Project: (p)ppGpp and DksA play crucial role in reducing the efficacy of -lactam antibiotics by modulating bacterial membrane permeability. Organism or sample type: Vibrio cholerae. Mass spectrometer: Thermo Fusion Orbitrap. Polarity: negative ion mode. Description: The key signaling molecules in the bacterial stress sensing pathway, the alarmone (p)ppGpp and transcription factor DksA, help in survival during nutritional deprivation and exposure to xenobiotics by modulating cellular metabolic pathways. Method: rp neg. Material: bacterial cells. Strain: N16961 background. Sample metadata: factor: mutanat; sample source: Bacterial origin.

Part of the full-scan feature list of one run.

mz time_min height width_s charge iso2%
393.2777 10.78 8.2e4 7 - -
688.4924 10.87 1.6e6 34 1 -
397.2266 10.87 8.2e5 9 1 4
756.4801 10.87 1.0e5 20 1 -
481.2573 10.90 7.9e5 9 1 4
421.2267 10.90 2.2e5 9 1 -
407.2205 10.90 7.1e4 7 1 -
719.4870 10.93 1.9e6 64 1 9
452.2784 10.93 4.6e5 7 1 -
742.5396 10.93 1.9e5 18 1 -
671.4660 10.93 1.0e5 35 1 6
717.4715 10.96 4.4e5 34 1 -
441.2529 10.96 3.4e5 7 1 -
660.4611 10.99 1.3e6 14 1 7
485.2790 10.99 1.0e5 9 1 -
728.4487 10.99 6.5e4 12 1 -
361.1668 11.02 9.9e4 9 1 -
293.1794 11.04 1.1e7 9 1 4
478.2938 11.04 4.0e5 7 1 -
452.2783 11.07 5.7e6 7 1 3
271.2280 11.07 1.8e5 7 - -
520.2657 11.07 1.7e5 7 - -
778.4701 11.07 6.7e4 5 - -
403.3065 11.10 9.0e4 9 1 -
325.1844 11.13 2.1e7 16 1 4
337.1843 11.13 6.0e4 27 - -
393.1718 11.16 2.6e5 14 1 5
758.4928 11.16 4.2e4 25 1 -
134.8945 11.16 4.2e4 19 - -
478.2940 11.22 6.1e6 7 1 4
546.2815 11.22 2.3e5 7 1 -
805.4895 11.22 4.4e4 11 - -
690.5084 11.25 6.2e5 23 1 9
747.5190 11.25 3.2e5 68 1 11
297.2437 11.25 3.1e5 7 - -
693.4713 11.25 3.0e5 41 1 10
728.5239 11.28 7.8e4 19 1 11
634.4455 11.31 2.1e5 12 1 9
658.4456 11.31 1.3e5 11 1 -
271.2281 11.31 5.2e4 7 - -
665.4404 11.37 4.6e4 35 - -
409.2362 11.40 2.5e5 7 1 -
756.4799 11.40 2.4e5 34 1 -
80.9747 11.40 8.9e4 395 - -
82.9717 11.40 3.9e4 494 - -
688.4926 11.43 5.0e6 28 1 9
337.2058 11.43 8.3e5 9 1 -
483.2730 11.49 1.6e6 9 1 3
351.2905 11.49 1.2e5 7 1 -
449.3122 11.49 7.1e4 7 1 -
339.2001 11.52 1.0e7 18 1 4
492.3097 11.52 1.7e5 7 1 -
443.2477 11.52 5.2e4 11 1 -
660.4612 11.61 7.1e5 18 1 8
435.2519 11.61 9.9e4 9 1 -
353.1426 11.64 5.5e4 7 - -
117.9285 11.64 4.6e4 85 - -
115.9205 11.67 7.4e5 62 - -
130.9440 11.67 4.8e5 64 - -
381.2318 11.67 4.8e5 9 1 4
100.9334 11.67 4.4e5 60 - -
116.9283 11.67 3.7e5 94 - -
407.1875 11.67 1.1e5 21 1 7
116.9207 11.67 8.6e4 59 - -
101.9336 11.67 4.8e4 55 - -
99.9256 11.67 4.0e4 76 - -
824.4678 11.67 3.9e4 32 - -
429.1951 11.69 8.6e4 5 - -
365.2466 11.69 7.0e4 5 - -
375.2754 11.72 1.4e5 7 1 -
110.9756 11.72 1.0e5 29 - -
509.2887 11.75 1.6e6 11 1 4
158.9784 11.75 2.0e5 55 1 -
577.2762 11.75 5.9e4 9 1 -
744.5558 11.75 5.6e4 23 1 11
818.4507 11.75 4.3e4 20 1 -
714.5082 11.79 1.0e6 20 1 -
716.5249 11.79 2.2e5 22 1 12
645.4505 11.79 1.3e5 45 1 9
132.9233 11.79 1.3e5 71 - -
782.4959 11.79 6.1e4 20 1 25
226.9949 11.79 6.0e4 76 - -
68.9955 11.79 5.3e4 117 - -
787.4747 11.79 4.9e4 20 - -
130.9924 11.79 4.6e4 105 - -
144.9917 11.79 3.8e4 107 - -
131.9442 11.81 5.3e4 62 - -
194.9886 11.81 4.4e4 103 - -
176.9980 11.81 4.4e4 107 - -
425.2581 11.84 1.4e5 13 1 -
174.9560 11.87 1.9e6 30 1 1
304.9142 11.87 2.6e5 18 1 -
146.9612 11.87 1.0e5 32 - -
288.9367 11.87 7.3e4 21 1 13
144.9233 11.87 6.2e4 27 - -
160.8419 11.87 5.6e4 16 - -
178.9489 11.87 4.7e4 30 - -
160.9763 11.87 4.2e4 41 - -
242.9437 11.90 4.1e5 36 1 2
372.9016 11.90 1.3e5 20 1 -
